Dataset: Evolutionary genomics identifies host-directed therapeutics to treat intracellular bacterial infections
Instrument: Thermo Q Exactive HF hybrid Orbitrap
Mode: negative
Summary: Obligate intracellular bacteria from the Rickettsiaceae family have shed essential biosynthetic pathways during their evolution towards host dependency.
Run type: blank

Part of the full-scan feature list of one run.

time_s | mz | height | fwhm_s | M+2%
482 | 344.9789 | 1.2e5 | 9 | -
482 | 797.7822 | 1.1e5 | 4 | -
482 | 595.5426 | 1.1e5 | 8 | -
482 | 763.5776 | 1.0e5 | 6 | -
482 | 298.1562 | 9.6e4 | 8 | -
482 | 675.3902 | 3.1e5 | 7 | -
482 | 294.1790 | 2.8e5 | 11 | -
482 | 375.2751 | 1.5e5 | 6 | -
482 | 636.5215 | 1.3e5 | 6 | -
482 | 374.2733 | 1.3e5 | 7 | -
482 | 805.6239 | 1.2e5 | 6 | -
482 | 355.1874 | 1.2e5 | 10 | -
482 | 673.4811 | 9.1e4 | 7 | -
483 | 326.1876 | 2.8e5 | 8 | -
483 | 340.2029 | 2.5e5 | 5 | -
483 | 868.4465 | 2.5e5 | 4 | -
483 | 337.2053 | 1.9e5 | 5 | -
483 | 455.0138 | 1.8e5 | 5 | -
483 | 820.6431 | 1.8e5 | 7 | -
483 | 691.5389 | 1.7e5 | 6 | -
483 | 795.5963 | 1.7e5 | 5 | -
483 | 865.4474 | 1.6e5 | 4 | -
483 | 753.5484 | 1.5e5 | 7 | -
483 | 310.2023 | 1.5e5 | 7 | -
483 | 599.5235 | 1.5e5 | 6 | -
483 | 619.4619 | 1.4e5 | 8 | -
483 | 858.4169 | 1.2e5 | 3 | -
483 | 455.2504 | 1.1e5 | 5 | -
483 | 285.2708 | 1.0e5 | 5 | -
483 | 311.2956 | 1.0e5 | 7 | -
483 | 383.1748 | 1.0e5 | 8 | -
483 | 310.1768 | 9.5e4 | 4 | -
483 | 288.0306 | 8.5e4 | 5 | -
483 | 544.4409 | 2.7e5 | 5 | -
483 | 1046.5642 | 2.4e5 | 5 | -
483 | 440.9978 | 2.2e5 | 5 | -
483 | 353.2002 | 2.2e5 | 7 | -
483 | 1060.5796 | 2.2e5 | 5 | -
483 | 778.5961 | 2.0e5 | 5 | -
483 | 586.3275 | 1.5e5 | 6 | -
483 | 645.5319 | 1.4e5 | 7 | -
483 | 720.3731 | 1.3e5 | 4 | -
483 | 434.3384 | 1.3e5 | 5 | -
483 | 338.1971 | 9.5e4 | 8 | -
484 | 814.3143 | 2.5e5 | 5 | -
484 | 816.3129 | 2.3e5 | 5 | -
484 | 450.3149 | 2.0e5 | 9 | -
484 | 409.2447 | 1.9e5 | 7 | -
484 | 271.2278 | 1.4e5 | 3 | -
484 | 459.3269 | 1.4e5 | 8 | -
484 | 423.4208 | 9.0e4 | 6 | -
484 | 483.3277 | 8.9e4 | 6 | -
484 | 236.1050 | 2.3e5 | 9 | -
484 | 747.4301 | 1.9e5 | 5 | -
484 | 226.0901 | 1.5e5 | 10 | -
484 | 577.4148 | 1.3e5 | 4 | -
484 | 700.4148 | 1.1e5 | 7 | -
484 | 465.3249 | 1.1e5 | 5 | -
484 | 493.3590 | 7.9e4 | 4 | -
484 | 790.4356 | 1.6e5 | 1 | -
484 | 796.5994 | 8.5e4 | 3 | -
484 | 509.3746 | 7.1e4 | 4 | -
485 | 818.4207 | 2.7e5 | 6 | -
485 | 545.4442 | 1.0e5 | 2 | -
485 | 239.1285 | 9.9e4 | 9 | -
485 | 497.1678 | 1.1e5 | 2 | -
486 | 381.3739 | 6.8e4 | 10 | -
486 | 886.3957 | 1.4e5 | 4 | -
486 | 390.2945 | 9.7e4 | 12 | -
487 | 866.4671 | 8.0e4 | 3 | -
488 | 869.4414 | 2.1e5 | 4 | -
488 | 804.4307 | 1.1e5 | 4 | -
488 | 727.6112 | 7.5e4 | 5 | -
489 | 561.3038 | 9.0e4 | 12 | -
489 | 913.4678 | 1.2e5 | 5 | -
490 | 862.3975 | 1.8e5 | 4 | -
490 | 373.2595 | 9.0e4 | 17 | -
490 | 749.3661 | 7.6e4 | 4 | -
491 | 323.1865 | 8.6e4 | 33 | -
491 | 908.3916 | 1.0e5 | 7 | -
491 | 863.4020 | 8.3e4 | 3 | -
491 | 532.4726 | 7.1e4 | 18 | -
491 | 708.5281 | 1.5e5 | 14 | -
491 | 833.3824 | 1.2e5 | 4 | -
491 | 914.4713 | 7.0e4 | 4 | -
492 | 640.5250 | 8.8e4 | 16 | -
492 | 251.2015 | 8.1e4 | 16 | -
492 | 388.2786 | 7.7e4 | 6 | -
492 | 361.1258 | 7.2e4 | 14 | -
492 | 299.2591 | 7.0e4 | 32 | -
492 | 335.2956 | 8.2e4 | 6 | -
492 | 483.3277 | 7.1e4 | 3 | -
492 | 815.4958 | 7.3e4 | 3 | -
493 | 301.7948 | 1.5e5 | 3 | -
493 | 672.4165 | 7.2e4 | 17 | -
493 | 897.4744 | 8.1e4 | 4 | -
494 | 854.4312 | 1.6e5 | 5 | -
494 | 814.4920 | 1.4e5 | 5 | -
494 | 691.5405 | 9.5e4 | 3 | -
494 | 954.3934 | 6.7e4 | 3 | -
494 | 878.4422 | 1.2e5 | 4 | -
494 | 404.3100 | 7.6e4 | 5 | -
495 | 627.5525 | 1.2e5 | 23 | -
495 | 720.3727 | 6.9e4 | 6 | -
495 | 301.7870 | 1.1e5 | 5 | -
495 | 455.2503 | 6.8e4 | 5 | -
496 | 840.4157 | 9.5e4 | 4 | -
496 | 807.4250 | 1.8e5 | 5 | -
496 | 685.6115 | 9.0e4 | 6 | -
497 | 717.7141 | 9.2e4 | 5 | -
498 | 756.6569 | 7.4e4 | 4 | -
499 | 869.4422 | 1.3e5 | 4 | -
499 | 755.6532 | 1.2e5 | 6 | -
499 | 301.7909 | 1.2e5 | 2 | -
499 | 801.6052 | 6.9e4 | 31 | -
499 | 885.4367 | 1.3e5 | 5 | -
499 | 818.4466 | 7.2e4 | 6 | -
500 | 1413.3380 | 7.5e4 | 4 | -
500 | 613.5168 | 1.2e5 | 5 | -
501 | 311.9747 | 7.9e4 | 6 | -
501 | 730.6399 | 7.3e4 | 5 | -
501 | 223.0279 | 9.2e4 | 4 | -
501 | 1414.3381 | 7.2e4 | 4 | -
501 | 465.4676 | 9.2e4 | 5 | -
501 | 726.6629 | 7.1e4 | 4 | -
502 | 301.7896 | 1.2e5 | 6 | -
502 | 891.6804 | 7.9e4 | 15 | -
502 | 729.6372 | 1.5e5 | 6 | -
502 | 811.3999 | 3.1e5 | 5 | -
503 | 759.6491 | 9.6e4 | 6 | -
503 | 697.6114 | 9.0e4 | 3 | -
503 | 820.4620 | 7.5e4 | 5 | -
503 | 727.6218 | 1.0e5 | 4 | -
506 | 897.4733 | 6.9e4 | 4 | -
507 | 831.5665 | 9.6e4 | 2 | -
507 | 913.4685 | 1.3e5 | 5 | -
507 | 821.4405 | 9.3e4 | 5 | -
507 | 758.4445 | 2.1e5 | 5 | -
508 | 301.7884 | 1.2e5 | 6 | -
508 | 818.4664 | 1.3e5 | 5 | -
508 | 705.5659 | 1.2e5 | 3 | -
508 | 856.4928 | 6.9e4 | 4 | -
509 | 873.6118 | 7.7e4 | 22 | -
509 | 832.4824 | 2.0e5 | 5 | -
509 | 932.4440 | 9.0e4 | 5 | -
510 | 611.4895 | 7.5e4 | 26 | -
510 | 301.7947 | 8.3e4 | 2 | -
510 | 706.5579 | 6.9e4 | 8 | -
510 | 638.5090 | 6.7e4 | 7 | -
511 | 844.6534 | 6.9e4 | 7 | -
512 | 843.6520 | 8.8e4 | 16 | -
513 | 869.4422 | 8.4e4 | 5 | -
513 | 497.1676 | 8.2e4 | 8 | -
514 | 690.4713 | 8.1e4 | 4 | -
515 | 895.4580 | 7.3e4 | 3 | -
516 | 699.6271 | 8.9e4 | 5 | -
516 | 799.6800 | 8.9e4 | 4 | -
517 | 510.3494 | 7.6e4 | 6 | -
517 | 937.7044 | 6.9e4 | 17 | -
518 | 310.2833 | 6.7e4 | 3 | -
518 | 420.3225 | 1.0e5 | 5 | -
518 | 691.5506 | 8.7e4 | 10 | -
518 | 615.5395 | 1.1e5 | 3 | -
518 | 896.6571 | 1.1e5 | 6 | -
518 | 402.0062 | 8.3e4 | 2 | -
519 | 619.4623 | 1.3e5 | 8 | -
519 | 743.6535 | 9.5e4 | 5 | -
519 | 623.4898 | 9.3e4 | 9 | -
519 | 673.4825 | 9.0e4 | 3 | -
519 | 704.5565 | 9.0e4 | 17 | -
519 | 455.2503 | 6.8e4 | 4 | -
519 | 810.4284 | 2.9e5 | 4 | -
519 | 301.7865 | 2.3e5 | 3 | -
519 | 913.4683 | 2.2e5 | 5 | -
519 | 440.9980 | 1.7e5 | 8 | -
519 | 355.1875 | 1.2e5 | 7 | -
519 | 405.3038 | 1.2e5 | 12 | -
519 | 337.2054 | 1.1e5 | 8 | -
519 | 658.3670 | 1.0e5 | 4 | -
519 | 587.5079 | 7.7e4 | 3 | -
520 | 689.5368 | 9.5e4 | 4 | -
520 | 461.2913 | 8.7e4 | 16 | -
520 | 328.2361 | 8.4e4 | 5 | -
520 | 605.4473 | 7.5e4 | 5 | -
520 | 902.4348 | 2.0e5 | 4 | -
520 | 1074.5960 | 1.4e5 | 5 | -
520 | 844.3434 | 1.4e5 | 6 | -
520 | 239.1285 | 1.1e5 | 4 | -
520 | 910.4939 | 1.1e5 | 3 | -
520 | 277.1812 | 9.4e4 | 7 | -
520 | 377.2872 | 8.9e4 | 7 | -
520 | 558.3296 | 8.8e4 | 5 | -
520 | 327.1804 | 8.6e4 | 6 | -
520 | 525.4892 | 8.4e4 | 4 | -
520 | 407.2831 | 8.2e4 | 5 | -
520 | 381.3739 | 7.9e4 | 4 | -
520 | 475.1752 | 7.2e4 | 5 | -
520 | 805.6251 | 1.6e5 | 9 | -
520 | 842.3454 | 1.6e5 | 4 | -
520 | 445.2216 | 1.4e5 | 8 | -
